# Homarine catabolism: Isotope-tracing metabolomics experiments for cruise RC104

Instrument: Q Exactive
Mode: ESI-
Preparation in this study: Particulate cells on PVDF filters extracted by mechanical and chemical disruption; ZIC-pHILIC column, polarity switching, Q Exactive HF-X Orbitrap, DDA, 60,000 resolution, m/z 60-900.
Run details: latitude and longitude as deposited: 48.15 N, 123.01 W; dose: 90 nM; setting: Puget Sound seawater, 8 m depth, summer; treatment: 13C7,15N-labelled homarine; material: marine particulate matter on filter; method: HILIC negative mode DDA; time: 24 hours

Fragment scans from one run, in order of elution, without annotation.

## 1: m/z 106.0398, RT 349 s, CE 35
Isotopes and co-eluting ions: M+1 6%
strong (>30%): 106.0399
medium (5-30%): 64.0181 65.0133
weak (<5%): 59.9953

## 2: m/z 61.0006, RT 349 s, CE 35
strong (>30%): 60.9919

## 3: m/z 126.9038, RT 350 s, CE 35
strong (>30%): 126.9040
weak (<5%): 127.0754

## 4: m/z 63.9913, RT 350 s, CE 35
strong (>30%): 63.9914
weak (<5%): 63.9612

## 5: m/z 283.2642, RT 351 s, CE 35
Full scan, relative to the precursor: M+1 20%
strong (>30%): 283.2643
weak (<5%): 220.0712

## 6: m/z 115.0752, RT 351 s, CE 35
strong (>30%): 115.0753
medium (5-30%): 59.0126 71.0127 71.0491 73.0396
weak (<5%): 94.9561

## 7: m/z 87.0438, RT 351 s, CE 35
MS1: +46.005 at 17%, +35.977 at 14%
strong (>30%): 87.0439
weak (<5%): 66.8003 69.6431 69.7156 72.7090 75.9940 76.0041 79.4990

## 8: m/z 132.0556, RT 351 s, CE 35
strong (>30%): 67.0289 91.0289 132.0558
medium (5-30%): 64.0878 65.0134 74.8815 77.0133 81.0447 93.0003 105.0446

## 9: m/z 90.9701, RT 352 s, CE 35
strong (>30%): 50.0024 74.9896 90.9702
medium (5-30%): 59.0127 59.9661 64.0181 75.9611
weak (<5%): 70.9929 76.0290

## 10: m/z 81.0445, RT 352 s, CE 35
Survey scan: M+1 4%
strong (>30%): 81.0446
medium (5-30%): 64.0181 65.0133
weak (<5%): 75.9718

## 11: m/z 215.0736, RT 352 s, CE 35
strong (>30%): 215.0737
medium (5-30%): 65.9570 66.9649 144.0080 147.0999 149.1155
weak (<5%): 92.0493 93.0528 122.8933 126.9038 138.0386 142.9965 143.9999 186.8969

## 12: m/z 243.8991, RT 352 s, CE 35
strong (>30%): 61.9872 243.8993
medium (5-30%): 197.9060
weak (<5%): 151.9127

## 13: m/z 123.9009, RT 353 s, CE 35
strong (>30%): 123.9010
weak (<5%): 61.9232 61.9871 82.0287 82.0397

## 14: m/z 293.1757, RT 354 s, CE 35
strong (>30%): 220.1465 221.1544 236.1053
medium (5-30%): 61.9872 71.0127 146.9650 192.1152 220.1966 293.1778
weak (<5%): 96.9589 177.0920

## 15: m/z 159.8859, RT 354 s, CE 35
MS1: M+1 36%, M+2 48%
strong (>30%): 61.9872 159.8858
medium (5-30%): 65.0133 80.9155 133.0507
weak (<5%): 69.0532 72.8853 73.9609 78.9175 113.8928 150.8548

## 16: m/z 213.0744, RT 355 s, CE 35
strong (>30%): 213.0781
medium (5-30%): 63.9612 64.9691 147.0999 149.1156
weak (<5%): 92.0494 93.0527 136.0428 137.0465 141.0006 142.0042 148.1124 156.0116 157.0154

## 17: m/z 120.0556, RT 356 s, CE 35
strong (>30%): 120.0556
medium (5-30%): 61.9871
weak (<5%): 51.9523 65.9971 72.9044 79.0291 83.9894

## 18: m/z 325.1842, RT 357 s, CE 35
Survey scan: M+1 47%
strong (>30%): 325.1844
medium (5-30%): 183.0115
weak (<5%): 61.9871 81.9440 92.0492 184.0525 188.7787 212.1074

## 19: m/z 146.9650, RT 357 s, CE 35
strong (>30%): 61.9872

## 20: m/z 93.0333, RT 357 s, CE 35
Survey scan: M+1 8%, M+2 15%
strong (>30%): 93.0334
weak (<5%): 51.9849 65.0134 65.0385 65.9973 73.0102 74.9896 81.9400

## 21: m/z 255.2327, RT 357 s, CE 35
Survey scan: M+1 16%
strong (>30%): 255.2331

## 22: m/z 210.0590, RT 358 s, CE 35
strong (>30%): 61.9872 141.0006 156.0116 210.0590
medium (5-30%): 63.9612 64.9690 92.0494
weak (<5%): 103.9189 146.0968

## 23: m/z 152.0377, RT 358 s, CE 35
strong (>30%): 79.9562 152.0379
medium (5-30%): 93.9718
weak (<5%): 72.9286 74.0789 80.9641 106.1396 106.9796 108.0444 122.8931 125.9617

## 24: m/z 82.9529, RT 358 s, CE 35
strong (>30%): 82.9530
weak (<5%): 66.9581

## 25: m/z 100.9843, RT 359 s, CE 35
strong (>30%): 56.9946 58.0286 60.9919 61.9871 84.9500 87.0960
medium (5-30%): 87.8962

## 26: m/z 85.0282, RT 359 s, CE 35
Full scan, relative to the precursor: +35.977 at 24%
strong (>30%): 68.9551 85.0283
medium (5-30%): 51.0439 65.0721

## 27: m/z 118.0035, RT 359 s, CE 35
strong (>30%): 118.0035
medium (5-30%): 74.1078 104.1299

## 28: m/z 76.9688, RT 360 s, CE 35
strong (>30%): 76.9688
weak (<5%): 59.9661 59.9841

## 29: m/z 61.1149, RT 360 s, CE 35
strong (>30%): 60.9919

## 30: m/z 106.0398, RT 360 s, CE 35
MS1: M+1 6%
strong (>30%): 106.0399
medium (5-30%): 64.0181 65.0133
weak (<5%): 59.9953 74.0706 79.0290 102.0145 103.9262
